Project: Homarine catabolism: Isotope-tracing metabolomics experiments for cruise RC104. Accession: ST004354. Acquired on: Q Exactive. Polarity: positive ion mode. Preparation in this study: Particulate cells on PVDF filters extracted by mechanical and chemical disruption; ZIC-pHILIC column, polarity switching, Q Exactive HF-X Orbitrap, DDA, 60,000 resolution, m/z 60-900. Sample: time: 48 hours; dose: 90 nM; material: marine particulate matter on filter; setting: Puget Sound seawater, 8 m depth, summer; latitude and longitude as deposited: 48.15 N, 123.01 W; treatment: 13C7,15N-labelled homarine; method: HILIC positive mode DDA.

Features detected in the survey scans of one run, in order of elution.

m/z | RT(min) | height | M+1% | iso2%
161.096 | 8.96 | 2.5e4 | - | -
340.123 | 8.96 | 2.5e4 | - | -
240.882 | 8.96 | 1.2e4 | - | -
195.121 | 8.96 | 1.0e4 | - | -
441.740 | 8.96 | 9.9e3 | - | -
179.073 | 8.96 | 8.8e3 | - | -
229.978 | 8.98 | 5.0e4 | - | -
288.862 | 8.98 | 2.7e4 | - | -
111.039 | 8.98 | 2.5e4 | - | -
228.984 | 8.98 | 2.1e4 | - | -
248.990 | 8.98 | 1.8e4 | - | -
182.081 | 8.98 | 1.2e4 | - | -
188.951 | 8.98 | 1.1e4 | - | -
392.287 | 8.98 | 9.5e3 | - | -
235.213 | 8.98 | 8.7e3 | - | -
285.904 | 9.00 | 5.0e4 | - | -
173.092 | 9.00 | 4.4e4 | - | -
281.908 | 9.00 | 4.1e4 | - | -
243.958 | 9.00 | 2.8e4 | - | -
395.758 | 9.00 | 2.7e4 | - | -
242.880 | 9.00 | 1.6e4 | - | -
467.726 | 9.00 | 1.4e4 | - | -
312.887 | 9.00 | 1.2e4 | - | -
222.112 | 9.00 | 1.1e4 | - | -
62.019 | 9.00 | 1.0e4 | - | -
301.882 | 9.00 | 9.1e3 | - | -
171.076 | 9.03 | 4.9e4 | - | -
397.756 | 9.03 | 4.7e4 | - | -
226.983 | 9.03 | 3.7e4 | - | -
241.960 | 9.03 | 3.1e4 | - | -
179.085 | 9.03 | 2.9e4 | - | -
339.832 | 9.03 | 2.4e4 | - | -
114.987 | 9.03 | 2.3e4 | - | -
116.985 | 9.03 | 2.1e4 | - | -
74.061 | 9.03 | 1.8e4 | - | -
607.741 | 9.03 | 1.6e4 | - | -
274.274 | 9.03 | 1.5e4 | - | -
145.072 | 9.03 | 1.3e4 | - | -
112.062 | 9.03 | 1.2e4 | - | -
202.931 | 9.03 | 1.1e4 | - | -
152.070 | 9.03 | 9.4e3 | - | -
120.066 | 9.03 | 8.7e3 | - | -
283.906 | 9.05 | 8.1e4 | - | -
184.956 | 9.05 | 7.3e4 | 15 | 106
341.830 | 9.05 | 2.6e4 | - | -
207.170 | 9.05 | 2.1e4 | - | -
198.079 | 9.05 | 1.8e4 | - | -
259.033 | 9.05 | 1.7e4 | - | -
299.884 | 9.05 | 1.4e4 | - | -
246.992 | 9.05 | 1.4e4 | - | -
198.112 | 9.05 | 9.6e3 | - | -
129.102 | 9.07 | 7.4e4 | - | -
399.754 | 9.07 | 3.8e4 | - | -
168.102 | 9.07 | 1.6e4 | - | -
443.738 | 9.07 | 1.6e4 | - | -
605.743 | 9.07 | 1.3e4 | - | -
330.129 | 9.07 | 1.3e4 | - | -
244.129 | 9.07 | 1.2e4 | - | -
344.788 | 9.07 | 1.1e4 | - | -
244.878 | 9.07 | 1.1e4 | - | -
120.081 | 9.07 | 1.0e4 | - | -
345.888 | 9.07 | 8.8e3 | - | -
130.050 | 9.09 | 6.8e4 | - | -
222.133 | 9.09 | 3.1e4 | - | -
240.142 | 9.09 | 1.5e4 | - | -
310.889 | 9.09 | 1.4e4 | - | -
469.724 | 9.09 | 1.4e4 | - | -
136.021 | 9.09 | 1.3e4 | - | -
200.933 | 9.09 | 1.2e4 | - | -
298.806 | 9.09 | 1.2e4 | - | -
138.066 | 9.09 | 1.1e4 | - | -
213.094 | 9.09 | 1.1e4 | - | -
238.128 | 9.09 | 1.0e4 | - | -
300.804 | 9.09 | 9.8e3 | - | -
440.781 | 9.09 | 9.5e3 | - | -
436.785 | 9.09 | 9.2e3 | - | -
73.085 | 9.11 | 2.2e4 | - | -
438.783 | 9.11 | 1.5e4 | - | -
336.326 | 9.11 | 1.5e4 | - | -
401.752 | 9.11 | 1.0e4 | - | -
190.050 | 9.11 | 9.6e3 | - | -
201.123 | 9.11 | 9.4e3 | - | -
263.006 | 9.13 | 2.0e4 | - | -
322.187 | 9.13 | 1.5e4 | - | -
445.736 | 9.13 | 1.2e4 | - | -
188.164 | 9.15 | 5.0e4 | - | -
161.096 | 9.15 | 2.3e4 | - | -
261.008 | 9.15 | 1.8e4 | - | -
238.093 | 9.15 | 1.4e4 | - | -
256.165 | 9.15 | 1.2e4 | - | -
352.847 | 9.15 | 1.0e4 | - | -
134.096 | 9.15 | 9.1e3 | - | -
228.134 | 9.17 | 8.9e4 | 14 | -
168.065 | 9.17 | 4.5e4 | - | -
222.109 | 9.17 | 2.7e4 | - | -
84.058 | 9.17 | 2.3e4 | - | -
156.078 | 9.17 | 2.2e4 | - | -
198.079 | 9.17 | 2.1e4 | - | -
163.075 | 9.17 | 1.1e4 | - | -
121.090 | 9.17 | 8.8e3 | - | -
